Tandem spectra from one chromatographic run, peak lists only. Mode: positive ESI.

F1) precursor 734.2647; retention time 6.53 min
{"ms2": [[734.267, 100], [539.607, 7], [732.059, 6], [319.091, 5], [343.005, 5], [216.097, 5], [516.033, 5], [314.973, 5], [105.065, 5], [127.047, 5], [241.149, 5], [376.110, 5], [616.714, 5], [434.111, 5], [567.628, 5], [129.061, 5], [307.365, 5], [564.517, 5]]}

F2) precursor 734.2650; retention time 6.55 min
{"ms2": [[734.266, 100], [706.257, 13], [659.237, 9], [730.832, 9], [731.253, 8], [732.245, 7], [587.255, 6], [599.453, 5], [284.189, 5], [466.198, 5], [303.074, 5], [485.220, 5], [195.105, 5], [327.122, 5], [405.860, 5], [645.188, 5], [452.116, 4], [563.760, 4]]}

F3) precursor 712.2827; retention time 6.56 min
{"ms2": [[712.283, 100], [512.203, 23], [540.193, 23], [513.201, 18], [684.290, 11], [342.151, 10], [426.154, 9], [685.278, 9], [575.207, 9], [541.191, 8], [483.173, 7], [351.114, 7], [284.125, 7], [505.178, 7], [124.008, 7], [468.182, 7], [710.291, 7], [304.969, 7]]}

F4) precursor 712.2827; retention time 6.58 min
{"ms2": [[712.281, 100], [540.196, 29], [512.208, 23], [341.126, 12], [426.154, 12], [710.305, 10], [684.307, 10], [369.134, 9], [685.295, 9], [557.242, 9], [351.127, 9], [595.532, 7], [541.190, 7], [573.742, 7], [412.891, 7], [198.074, 6], [580.772, 6], [521.195, 6]]}

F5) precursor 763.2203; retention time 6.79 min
{"ms2": [[763.222, 100], [761.294, 11], [288.014, 10], [459.110, 10], [182.054, 9], [731.533, 9], [760.221, 9], [401.032, 9], [386.047, 8], [559.074, 8], [245.104, 8], [391.043, 8], [504.055, 8], [193.092, 8], [560.129, 8], [285.130, 8], [303.987, 8], [277.032, 8]]}

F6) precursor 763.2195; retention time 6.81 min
{"ms2": [[763.220, 100], [761.220, 17], [442.088, 12], [49.069, 9], [359.167, 9], [468.182, 9], [654.168, 9], [208.105, 8], [340.107, 8], [556.110, 8], [760.700, 8], [359.034, 8], [449.197, 8], [714.482, 8], [618.569, 8], [650.503, 8], [676.748, 8], [471.057, 7]]}

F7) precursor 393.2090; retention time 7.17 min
{"ms2": [[393.206, 100], [136.075, 10], [379.165, 6], [167.034, 6], [327.043, 6], [345.010, 6], [107.899, 6], [147.078, 5], [231.772, 5], [159.065, 5], [234.072, 5], [391.153, 5], [187.142, 5], [367.926, 5], [308.102, 5], [328.686, 5], [182.083, 5], [196.922, 5]]}

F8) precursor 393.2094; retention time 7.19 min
{"ms2": [[393.208, 100], [377.176, 5], [223.149, 5], [390.181, 5], [273.192, 5], [305.045, 5], [207.066, 5], [327.853, 4], [345.080, 4], [306.113, 4], [327.007, 4], [154.035, 4], [193.133, 4], [229.059, 4], [373.686, 4], [230.100, 4], [379.778, 4], [162.021, 4]]}

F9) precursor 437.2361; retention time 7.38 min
{"ms2": [[437.235, 100], [282.072, 8], [271.071, 8], [254.054, 7], [361.778, 7], [371.845, 7], [126.060, 7], [299.051, 7], [237.148, 7], [172.052, 6], [177.122, 6], [387.183, 6], [420.207, 6], [170.073, 6], [49.927, 6], [231.124, 6], [211.143, 6], [219.135, 6]]}

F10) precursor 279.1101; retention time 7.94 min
{"ms2": [[279.110, 100], [236.057, 16], [231.027, 4], [173.826, 3], [237.055, 3], [126.080, 2], [180.927, 2], [112.063, 2], [96.959, 2], [166.076, 2], [232.121, 2], [259.031, 2], [264.071, 2], [115.053, 2], [184.830, 2], [276.998, 2], [277.144, 2], [78.891, 2]]}

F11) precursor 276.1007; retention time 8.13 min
{"ms2": [[236.056, 100], [276.100, 61], [233.043, 27], [257.038, 13], [274.169, 8], [215.056, 8], [229.077, 7], [184.776, 7], [203.125, 7], [183.911, 7], [264.094, 7], [195.926, 6], [241.889, 6], [255.069, 6], [225.991, 6], [176.058, 6], [158.040, 6], [229.195, 6]]}

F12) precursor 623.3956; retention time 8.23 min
{"ms2": [[623.393, 100], [269.151, 12], [535.318, 11], [621.381, 10], [517.364, 9], [487.573, 9], [183.105, 9], [438.938, 9], [552.354, 8], [163.076, 8], [206.149, 8], [433.186, 8], [208.103, 8], [250.949, 8], [536.336, 8], [620.298, 8], [432.689, 7], [556.206, 7]]}

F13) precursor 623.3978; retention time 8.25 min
{"ms2": [[623.398, 100], [621.381, 30], [620.257, 17], [167.081, 11], [230.142, 10], [454.978, 10], [572.104, 10], [243.768, 9], [607.407, 9], [177.132, 9], [406.867, 9], [547.137, 9], [620.803, 9], [123.083, 9], [187.063, 9], [400.107, 9], [554.353, 9], [125.094, 8]]}

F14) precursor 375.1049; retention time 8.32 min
{"ms2": [[375.103, 100], [105.069, 9], [252.986, 8], [331.681, 8], [360.118, 8], [308.119, 7], [325.005, 7], [258.112, 7], [290.104, 7], [343.149, 7], [249.111, 6], [274.081, 6], [260.075, 6], [373.163, 6], [141.101, 6], [201.125, 6], [289.085, 6], [126.053, 6]]}

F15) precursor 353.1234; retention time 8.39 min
{"ms2": [[219.063, 100], [223.060, 63], [335.111, 51], [271.094, 47], [193.049, 20], [217.057, 15], [317.099, 12], [336.115, 12], [199.106, 12], [289.107, 11], [221.040, 11], [204.040, 9], [157.086, 9], [220.065, 9], [307.112, 8], [299.088, 7], [298.979, 7], [145.033, 7]]}

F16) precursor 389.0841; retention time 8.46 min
{"ms2": [[389.084, 100], [147.931, 11], [142.117, 10], [171.087, 10], [228.136, 8], [347.922, 8], [209.060, 8], [223.006, 8], [244.913, 8], [365.148, 8], [199.075, 7], [329.185, 7], [141.098, 7], [311.693, 7], [243.029, 7], [381.770, 7], [286.128, 7], [275.067, 7]]}

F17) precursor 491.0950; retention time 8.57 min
{"ms2": [[257.042, 100], [258.046, 14], [275.050, 12], [226.845, 9], [275.024, 9], [434.153, 9], [201.131, 8], [354.180, 8], [470.122, 8], [259.058, 7], [229.102, 7], [426.054, 7], [489.284, 7], [265.182, 7], [281.164, 7], [426.445, 7], [218.150, 7], [229.054, 7]]}

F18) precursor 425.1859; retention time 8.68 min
{"ms2": [[425.185, 100], [290.116, 37], [299.121, 11], [262.083, 8], [271.088, 5], [291.119, 3], [271.147, 2], [300.127, 2], [293.128, 1]]}

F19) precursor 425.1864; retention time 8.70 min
{"ms2": [[425.186, 100], [290.117, 45], [299.121, 10], [262.083, 9], [271.091, 5], [291.120, 2], [233.047, 2], [234.052, 2]]}

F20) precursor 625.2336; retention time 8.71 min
{"ms2": [[579.227, 100], [625.232, 67], [355.097, 45], [293.127, 37], [580.230, 33], [294.129, 30], [373.104, 26], [522.149, 21], [356.092, 19], [535.159, 18], [536.170, 16], [563.263, 14], [517.313, 14], [311.095, 13], [316.043, 12], [581.234, 12], [535.323, 10], [493.116, 10]]}

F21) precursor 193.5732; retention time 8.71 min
{"ms2": [[182.063, 100], [173.057, 52], [164.054, 47], [155.048, 35], [174.049, 9], [155.002, 7], [136.026, 7], [165.057, 7], [172.966, 6], [143.041, 6], [163.959, 5]]}

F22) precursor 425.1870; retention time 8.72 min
{"ms2": [[425.186, 100], [290.117, 43], [299.122, 16], [262.083, 10], [291.119, 4], [271.088, 4], [292.114, 2]]}

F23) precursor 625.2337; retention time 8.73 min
{"ms2": [[355.093, 100], [579.225, 87], [293.124, 31], [580.236, 29], [373.108, 22], [535.326, 20], [522.151, 20], [294.128, 19], [493.125, 16], [535.169, 14], [536.162, 12], [554.323, 12], [356.095, 12], [345.109, 12], [535.224, 12], [347.187, 11], [517.309, 11], [597.247, 11]]}

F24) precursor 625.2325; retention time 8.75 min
{"ms2": [[579.224, 100], [625.231, 72], [580.224, 62], [355.095, 50], [293.124, 34], [495.129, 18], [373.113, 15], [536.334, 14], [327.226, 14], [554.175, 14], [493.115, 13], [522.160, 13], [316.036, 13], [549.181, 12], [535.317, 11], [536.167, 11], [581.239, 11], [535.159, 10]]}

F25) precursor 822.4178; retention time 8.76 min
{"ms2": [[271.143, 100], [272.145, 30], [293.128, 10], [220.821, 4], [552.289, 4], [299.119, 4], [565.212, 4], [176.888, 4], [261.184, 4], [562.154, 4], [333.117, 4], [426.189, 4], [581.193, 4]]}

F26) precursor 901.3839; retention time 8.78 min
{"ms2": [[293.127, 100], [563.262, 49], [294.125, 35], [315.105, 35], [564.265, 28], [585.244, 18], [271.144, 17], [855.382, 11], [565.277, 9], [314.200, 7], [237.817, 6], [316.110, 6], [566.272, 6], [194.164, 6], [425.188, 6], [631.175, 6], [579.737, 6], [291.112, 6]]}

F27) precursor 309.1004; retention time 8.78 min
{"ms2": [[290.118, 100], [233.046, 33], [242.052, 28], [299.123, 25], [234.047, 6], [235.038, 5], [291.116, 5], [271.092, 5], [284.015, 4], [300.125, 4], [262.084, 4]]}

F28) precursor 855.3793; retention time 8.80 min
{"ms2": [[293.125, 100], [271.143, 41], [589.284, 18], [287.144, 14], [588.276, 14], [272.153, 14], [214.071, 12], [315.105, 12], [232.058, 10], [594.169, 10], [527.033, 10], [308.165, 10], [235.142, 9], [266.828, 9], [541.195, 9], [489.239, 9], [778.760, 9], [295.113, 9]]}

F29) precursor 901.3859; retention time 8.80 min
{"ms2": [[293.125, 100], [563.261, 24], [564.266, 22], [294.134, 19], [315.106, 19], [585.249, 16], [271.150, 13], [565.282, 8], [273.149, 7], [316.114, 7], [581.253, 7], [586.246, 6], [272.134, 5], [432.164, 4], [567.319, 4], [525.138, 4], [291.045, 4], [449.248, 4]]}

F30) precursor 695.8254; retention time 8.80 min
{"ms2": [[425.186, 100], [425.688, 66], [426.188, 15], [290.117, 11], [426.691, 7], [427.184, 6]]}

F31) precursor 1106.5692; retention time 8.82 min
{"ms2": [[271.144, 100], [836.433, 26], [272.147, 25], [837.440, 11], [838.428, 5]]}

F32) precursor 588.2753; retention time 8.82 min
{"ms2": [[588.280, 100], [489.210, 39], [303.129, 23], [227.084, 17], [294.136, 10], [293.122, 9], [490.216, 7], [214.049, 6], [157.201, 6], [230.994, 6], [471.193, 6], [287.140, 5], [304.161, 5], [514.930, 5], [204.064, 5], [273.145, 5], [189.050, 5], [236.854, 5]]}

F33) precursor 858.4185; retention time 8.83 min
{"ms2": [[293.125, 100], [294.129, 23], [588.276, 20], [271.144, 11], [589.289, 7], [566.298, 7], [858.418, 5], [287.138, 4], [236.053, 4], [489.205, 4]]}

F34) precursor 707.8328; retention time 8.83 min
{"ms2": [[425.184, 100], [425.686, 60], [290.119, 18], [426.185, 17], [427.184, 13], [566.302, 7], [426.686, 7], [288.967, 5], [385.239, 5], [275.721, 5], [299.127, 5], [573.243, 5], [287.138, 5], [313.190, 4], [271.146, 4], [308.189, 4], [387.105, 4]]}

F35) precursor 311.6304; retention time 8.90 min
{"ms2": [[309.119, 100], [310.123, 29], [252.046, 25], [251.041, 10], [303.126, 9], [294.102, 9], [176.066, 8], [234.047, 7], [68.953, 7], [174.025, 7], [216.076, 7], [131.070, 7], [163.066, 7], [102.140, 6], [302.977, 6], [237.027, 6], [299.957, 6], [67.917, 6]]}

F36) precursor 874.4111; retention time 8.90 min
{"ms2": [[309.120, 100], [588.280, 93], [566.296, 44], [589.284, 38], [310.123, 33], [874.407, 25], [304.164, 22], [567.297, 20], [489.204, 17], [235.141, 16], [287.137, 15], [293.132, 14], [159.092, 11], [288.135, 9], [490.217, 8], [591.292, 8], [263.135, 7], [620.202, 7]]}

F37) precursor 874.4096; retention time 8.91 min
{"ms2": [[309.120, 100], [566.295, 55], [588.281, 52], [293.128, 37], [589.284, 24], [310.129, 20], [567.298, 20], [304.178, 16], [287.137, 16], [874.405, 13], [489.220, 13], [491.205, 11], [590.270, 10], [294.132, 10], [263.138, 9], [213.126, 8], [304.155, 8], [620.224, 8]]}

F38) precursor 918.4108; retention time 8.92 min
{"ms2": [[566.297, 100], [263.137, 27], [304.165, 25], [567.295, 25], [287.138, 24], [159.094, 17], [568.298, 16], [449.216, 16], [322.148, 12], [235.145, 12], [293.124, 12], [467.230, 11], [350.151, 9], [432.056, 8], [804.293, 8], [588.287, 8], [215.004, 7], [404.202, 7]]}

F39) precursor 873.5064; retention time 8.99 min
{"ms2": [[293.124, 100], [294.129, 27], [603.370, 8], [429.301, 7], [535.289, 6], [125.828, 6], [291.870, 6], [529.290, 6], [256.089, 6], [648.261, 6], [375.091, 5], [571.128, 5], [570.306, 5], [272.111, 5], [351.163, 5], [719.256, 5], [540.128, 5], [549.290, 5]]}

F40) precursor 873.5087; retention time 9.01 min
{"ms2": [[293.125, 100], [294.131, 16], [603.363, 12], [127.955, 8], [271.146, 8], [280.894, 8], [873.510, 7], [530.666, 7], [582.332, 7], [605.232, 7], [843.393, 7], [311.141, 6], [301.116, 6], [166.816, 6], [295.137, 6], [300.126, 6], [571.243, 6], [592.200, 6]]}

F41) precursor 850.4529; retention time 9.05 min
{"ms2": [[271.144, 100], [272.145, 21], [580.329, 17], [293.134, 10], [287.134, 8], [249.167, 8], [691.673, 7], [293.112, 7], [352.951, 7], [426.169, 7], [580.302, 7], [661.396, 7], [644.082, 6], [610.266, 6], [836.269, 6], [386.146, 6], [522.231, 6], [157.138, 6]]}

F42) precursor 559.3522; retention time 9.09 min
{"ms2": [[293.126, 100], [433.244, 11], [515.178, 8], [468.169, 8], [529.017, 7], [331.172, 7], [113.060, 7], [442.247, 7], [236.058, 7], [296.060, 7], [326.302, 7], [158.093, 6], [195.041, 6], [420.497, 6], [271.139, 6], [406.073, 6], [136.077, 6], [359.125, 6]]}

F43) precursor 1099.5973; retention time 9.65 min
{"ms2": [[550.297, 100], [304.163, 47], [287.140, 25], [305.170, 19], [433.216, 17], [451.239, 17], [551.307, 16], [159.090, 12], [720.655, 12], [160.090, 10], [248.157, 10], [837.530, 9], [352.148, 9], [207.222, 8], [219.141, 8], [572.285, 8], [829.302, 8], [338.395, 8]]}

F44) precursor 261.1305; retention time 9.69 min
{"ms2": [[261.130, 100], [245.048, 14], [233.039, 13], [259.053, 10], [187.044, 8], [78.872, 8], [208.764, 7], [109.106, 7], [203.038, 7], [205.013, 7], [228.018, 7], [170.996, 6], [190.064, 6], [71.963, 6], [156.969, 6], [174.118, 6], [215.030, 6], [157.101, 6]]}

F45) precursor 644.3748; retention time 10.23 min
{"ms2": [[644.371, 100], [600.337, 7], [641.360, 6], [614.362, 5], [641.889, 5], [616.372, 5], [617.401, 4], [572.349, 4], [641.860, 3], [213.765, 3], [590.317, 3], [556.355, 3], [377.183, 3], [346.123, 3], [428.271, 3], [437.172, 3], [512.305, 3], [306.033, 3]]}

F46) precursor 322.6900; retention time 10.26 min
{"ms2": [[164.121, 100], [110.074, 90], [209.141, 86], [150.064, 80], [208.217, 67], [167.097, 64], [197.103, 56], [263.082, 56], [247.142, 51], [302.167, 51], [225.088, 48], [227.030, 48], [257.096, 48], [266.135, 48], [319.247, 47], [278.163, 44], [177.053, 43], [230.118, 43]]}

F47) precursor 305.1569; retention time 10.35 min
{"ms2": [[193.051, 100], [305.155, 32], [289.107, 26], [261.115, 13], [165.053, 11], [262.114, 9], [177.072, 8], [290.109, 8], [181.048, 8], [137.073, 8], [152.186, 6], [229.865, 6], [252.724, 6], [160.956, 6], [160.072, 6], [99.957, 6], [275.130, 6], [252.183, 6]]}

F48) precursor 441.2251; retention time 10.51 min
{"ms2": [[441.225, 100], [419.710, 5], [439.224, 5], [382.202, 5], [387.947, 5], [438.721, 5], [249.020, 4], [354.689, 4], [161.092, 4], [159.857, 4], [217.151, 4], [378.681, 4], [189.094, 4], [227.045, 4], [370.445, 4], [148.823, 4], [170.970, 4], [206.847, 4]]}

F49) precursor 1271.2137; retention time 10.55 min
{"ms2": [[647.100, 100], [629.092, 58], [648.103, 57], [1271.215, 22], [630.087, 15], [325.032, 13], [259.056, 11], [649.101, 10], [611.085, 10], [353.034, 8], [512.467, 8], [649.078, 7], [650.101, 7], [605.526, 7], [636.935, 7], [956.635, 7], [164.924, 6], [555.615, 6]]}

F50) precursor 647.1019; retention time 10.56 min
{"ms2": [[647.101, 100], [629.087, 32], [281.041, 20], [325.033, 16], [280.032, 11], [353.029, 10], [297.037, 9], [611.079, 8], [630.092, 8], [298.040, 5], [631.103, 5], [326.036, 5], [247.059, 4], [265.010, 4], [259.057, 4], [282.045, 4], [277.010, 4], [283.016, 4]]}

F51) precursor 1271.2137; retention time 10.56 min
{"ms2": [[647.101, 100], [629.093, 56], [648.104, 33], [1271.227, 19], [630.091, 17], [325.033, 12], [611.081, 11], [353.023, 10], [631.066, 9], [549.883, 8], [649.101, 7], [324.952, 6], [259.062, 6], [327.050, 6], [591.077, 5], [650.117, 5], [280.037, 5], [513.870, 5]]}

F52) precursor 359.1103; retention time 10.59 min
{"ms2": [[359.109, 100], [341.094, 24], [293.010, 7], [197.008, 7], [300.098, 6], [356.086, 6], [343.234, 6], [173.074, 6], [305.999, 6], [336.268, 6], [165.167, 5], [247.058, 5], [273.989, 5], [261.777, 5], [357.078, 5], [340.037, 5], [331.022, 5]]}

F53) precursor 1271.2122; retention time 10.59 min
{"ms2": [[647.101, 100], [629.089, 51], [630.084, 28], [648.101, 23], [325.025, 22], [576.105, 12], [611.072, 12], [1271.208, 10], [259.060, 9], [317.011, 9], [481.772, 9], [1109.167, 9], [539.095, 8], [841.856, 8], [612.058, 8], [549.743, 8], [627.681, 7], [281.038, 7]]}

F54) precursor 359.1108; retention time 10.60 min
{"ms2": [[359.111, 100], [341.096, 14], [229.042, 7], [341.195, 7], [253.091, 7], [218.903, 6], [191.081, 6], [89.877, 6], [252.987, 6], [269.749, 6], [107.876, 5], [220.857, 5], [319.087, 5], [161.993, 5], [256.080, 5], [226.863, 5], [328.214, 5]]}

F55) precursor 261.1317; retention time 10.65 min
{"ms2": [[261.130, 100], [259.057, 14], [202.029, 9], [128.064, 9], [214.978, 9], [116.042, 9], [188.050, 8], [179.077, 8], [245.044, 8], [118.010, 8], [123.068, 8], [206.032, 8], [244.034, 7], [161.097, 7], [238.942, 7], [170.029, 7], [195.027, 7], [186.104, 7]]}

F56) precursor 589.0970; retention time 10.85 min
{"ms2": [[259.059, 100], [247.056, 29], [260.061, 15], [586.256, 14], [244.039, 11], [231.031, 9], [544.658, 9], [587.264, 9], [217.045, 9], [508.181, 8], [261.069, 8], [299.023, 8], [268.175, 8], [489.763, 8], [332.054, 8], [418.466, 8], [525.055, 8], [560.249, 7]]}

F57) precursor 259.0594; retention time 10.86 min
{"ms2": [[259.058, 100], [241.055, 25], [173.155, 20], [226.023, 20], [73.010, 19], [216.040, 19], [175.038, 18], [205.007, 18], [192.033, 17], [221.078, 17], [189.861, 16], [94.119, 16], [213.020, 16], [188.938, 16], [228.084, 15], [189.050, 15], [101.018, 15], [166.127, 15]]}

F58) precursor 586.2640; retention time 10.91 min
{"ms2": [[586.262, 100], [259.061, 45], [247.066, 10], [558.270, 9], [260.064, 8], [303.043, 7], [239.136, 6], [557.069, 6], [244.034, 6], [275.054, 6], [513.198, 5], [255.077, 5], [162.036, 4], [217.043, 4], [459.216, 4], [323.823, 4], [55.995, 4], [530.052, 4]]}

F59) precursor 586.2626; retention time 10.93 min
{"ms2": [[586.262, 100], [259.058, 18], [558.258, 11], [244.039, 9], [260.062, 7], [189.056, 5], [271.113, 5], [583.745, 5], [295.078, 5], [210.192, 5], [213.064, 5], [290.851, 5], [327.814, 5], [459.193, 5], [349.155, 5], [276.078, 4], [214.027, 4], [161.059, 4]]}

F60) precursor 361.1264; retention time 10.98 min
{"ms2": [[343.114, 100], [361.127, 51], [344.112, 15], [88.094, 6], [345.101, 5], [343.013, 4], [359.148, 4], [225.148, 4], [351.107, 4], [305.174, 4], [317.841, 4]]}

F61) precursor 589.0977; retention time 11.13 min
{"ms2": [[259.060, 100], [215.031, 18], [243.032, 16], [189.052, 16], [247.057, 16], [256.043, 13], [557.070, 13], [244.037, 13], [586.258, 11], [507.028, 11], [313.023, 10], [260.060, 10], [589.098, 10], [241.050, 10], [304.299, 9], [51.956, 8], [144.083, 8], [303.052, 8]]}

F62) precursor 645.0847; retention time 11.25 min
{"ms2": [[645.086, 100], [309.039, 42], [627.074, 42], [365.022, 16], [628.070, 15], [280.034, 15], [265.018, 12], [310.039, 12], [281.037, 10], [287.055, 10], [294.010, 10], [253.011, 9], [614.698, 9], [630.096, 8], [293.037, 7], [337.048, 7], [535.035, 7], [625.568, 7]]}

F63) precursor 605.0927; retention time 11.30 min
{"ms2": [[231.027, 100], [215.034, 48], [259.059, 46], [271.025, 38], [513.044, 36], [605.087, 34], [232.033, 31], [244.033, 30], [243.025, 29], [573.063, 27], [216.034, 26], [485.040, 25], [255.022, 24], [429.062, 22], [247.057, 21], [287.054, 21], [514.046, 21], [261.033, 20]]}

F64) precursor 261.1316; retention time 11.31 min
{"ms2": [[261.129, 100], [203.026, 9], [205.088, 9], [185.098, 8], [119.041, 7], [144.004, 7], [244.054, 7], [203.100, 6], [259.281, 6], [217.909, 6], [176.987, 5]]}

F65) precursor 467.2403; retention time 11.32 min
{"ms2": [[467.241, 100], [145.091, 9], [254.042, 9], [285.086, 9], [142.017, 8], [159.063, 8], [417.039, 8], [426.181, 7], [437.251, 7], [128.937, 7], [392.816, 7], [462.540, 7], [182.045, 7], [289.898, 7], [204.859, 6], [391.031, 6], [362.668, 6], [187.014, 6]]}

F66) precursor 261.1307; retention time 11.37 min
{"ms2": [[261.130, 100], [188.045, 7], [241.004, 7], [238.111, 7], [219.931, 7], [186.228, 6], [259.136, 6], [244.119, 6], [259.055, 6], [223.074, 6], [243.072, 5], [115.055, 5], [245.870, 5], [245.895, 5], [241.041, 5]]}

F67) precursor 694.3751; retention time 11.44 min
{"ms2": [[694.375, 100], [676.361, 47], [634.341, 32], [633.348, 21], [658.365, 12], [677.359, 11], [635.350, 11], [562.341, 10], [616.330, 9], [391.237, 8], [504.049, 6], [678.372, 6], [662.840, 6], [379.879, 6], [392.236, 6], [615.339, 6], [661.330, 6], [659.348, 6]]}

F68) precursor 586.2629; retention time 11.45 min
{"ms2": [[586.259, 100], [583.254, 12], [558.265, 11], [568.344, 11], [227.091, 11], [382.167, 10], [526.698, 10], [582.740, 10], [151.070, 9], [193.111, 9], [575.541, 9], [189.059, 9], [584.228, 9], [270.039, 9], [279.145, 9], [460.133, 8], [553.838, 8], [193.130, 8]]}

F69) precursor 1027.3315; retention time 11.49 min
{"ms2": [[707.204, 100], [387.079, 88], [343.114, 78], [365.096, 50], [708.206, 39], [388.085, 17], [709.212, 14], [344.118, 14], [366.097, 8], [703.187, 6], [708.339, 6], [389.084, 6], [686.225, 6], [239.029, 5], [366.792, 5], [709.378, 4], [435.156, 4], [706.179, 4]]}

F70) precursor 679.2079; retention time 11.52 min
{"ms2": [[359.086, 100], [679.207, 31], [377.091, 21], [360.091, 14], [333.096, 9], [395.100, 8], [269.034, 6], [233.011, 6], [378.095, 5], [351.109, 4]]}

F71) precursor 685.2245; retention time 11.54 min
{"ms2": [[365.097, 100], [343.114, 26], [229.047, 22], [665.220, 20], [366.099, 19], [685.216, 13], [344.120, 12], [666.217, 12], [230.052, 6], [345.089, 5], [239.030, 5], [363.095, 5], [551.146, 5], [364.159, 4]]}

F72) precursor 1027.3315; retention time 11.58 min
{"ms2": [[707.204, 100], [708.209, 44], [343.114, 42], [387.078, 31], [365.094, 31], [709.214, 16], [344.117, 10], [388.082, 9], [366.099, 6]]}

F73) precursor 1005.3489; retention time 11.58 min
{"ms2": [[365.098, 100], [685.224, 75], [343.116, 32], [686.227, 28], [366.100, 21], [687.229, 8], [344.117, 6], [229.046, 5]]}

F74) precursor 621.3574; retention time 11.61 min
{"ms2": [[621.357, 100], [603.347, 9], [593.356, 6], [577.331, 4], [578.344, 3], [576.326, 3], [563.354, 3], [561.345, 3], [619.360, 3], [562.332, 3], [259.050, 2], [575.361, 2], [591.344, 2], [421.232, 2], [321.117, 2], [343.114, 2], [592.362, 2], [396.184, 2]]}

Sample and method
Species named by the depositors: Microbial and fungal isolates from lichen
Instrument: maXis
Study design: Microbial isolates (bacteria, fungi, cyanobacteria) were cultured from a Peltigera hymenina lichen on different agar media and extracted for LC-MS/MS. The data were co-networked with lichen scrape spectra to assign molecules to producer microbes.
This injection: material: agar culture extract
Data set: Lichen isolates
Repository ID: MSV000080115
